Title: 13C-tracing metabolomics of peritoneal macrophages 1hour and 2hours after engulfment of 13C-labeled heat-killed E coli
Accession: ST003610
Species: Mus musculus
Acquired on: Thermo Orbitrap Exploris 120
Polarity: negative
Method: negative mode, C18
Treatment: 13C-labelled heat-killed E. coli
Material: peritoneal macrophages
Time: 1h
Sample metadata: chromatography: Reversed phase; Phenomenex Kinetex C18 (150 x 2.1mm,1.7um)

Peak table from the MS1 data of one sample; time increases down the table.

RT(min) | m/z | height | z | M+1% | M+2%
3.68 | 407.266 | 1.4e5 | - | - | -
3.68 | 876.506 | 1.3e5 | - | - | -
3.68 | 539.390 | 1.2e5 | - | - | -
3.68 | 378.294 | 9.8e4 | - | - | -
3.69 | 819.551 | 5.6e5 | - | - | -
3.69 | 99.926 | 3.2e5 | - | - | -
3.69 | 420.154 | 1.9e5 | - | - | -
3.69 | 217.854 | 1.5e5 | - | - | -
3.69 | 134.891 | 1.2e5 | - | - | -
3.69 | 459.255 | 9.0e4 | - | - | -
3.69 | 718.531 | 8.4e4 | - | - | -
3.69 | 816.533 | 3.3e5 | 1 | 46 | -
3.69 | 248.080 | 3.1e5 | - | - | -
3.69 | 447.236 | 1.9e5 | - | - | -
3.69 | 740.538 | 1.2e5 | - | - | -
3.69 | 677.449 | 1.2e5 | - | - | -
3.69 | 612.387 | 1.1e5 | - | - | -
3.69 | 785.670 | 1.0e5 | - | - | -
3.69 | 367.250 | 1.0e5 | - | - | -
3.69 | 169.016 | 9.4e4 | - | - | -
3.69 | 80.975 | 9.3e4 | - | - | -
3.70 | 101.024 | 3.4e5 | - | - | -
3.70 | 369.268 | 3.0e5 | - | - | -
3.70 | 821.569 | 2.5e5 | - | - | -
3.70 | 754.552 | 2.0e5 | - | - | -
3.70 | 534.354 | 1.9e5 | - | - | -
3.70 | 845.632 | 1.9e5 | - | - | -
3.70 | 745.559 | 1.8e5 | - | - | -
3.70 | 453.271 | 1.4e5 | - | - | -
3.70 | 672.455 | 1.1e5 | - | - | -
3.70 | 847.563 | 8.1e4 | - | - | -
3.70 | 329.288 | 5.4e5 | - | - | -
3.70 | 87.009 | 2.2e5 | - | - | -
3.70 | 800.536 | 1.5e5 | - | - | -
3.70 | 824.581 | 1.2e5 | - | - | -
3.70 | 900.506 | 1.1e5 | - | - | -
3.70 | 791.543 | 9.6e4 | - | - | -
3.71 | 766.539 | 7.6e5 | 1 | 59 | 103
3.71 | 276.054 | 5.0e5 | - | - | -
3.71 | 130.957 | 4.8e5 | - | - | -
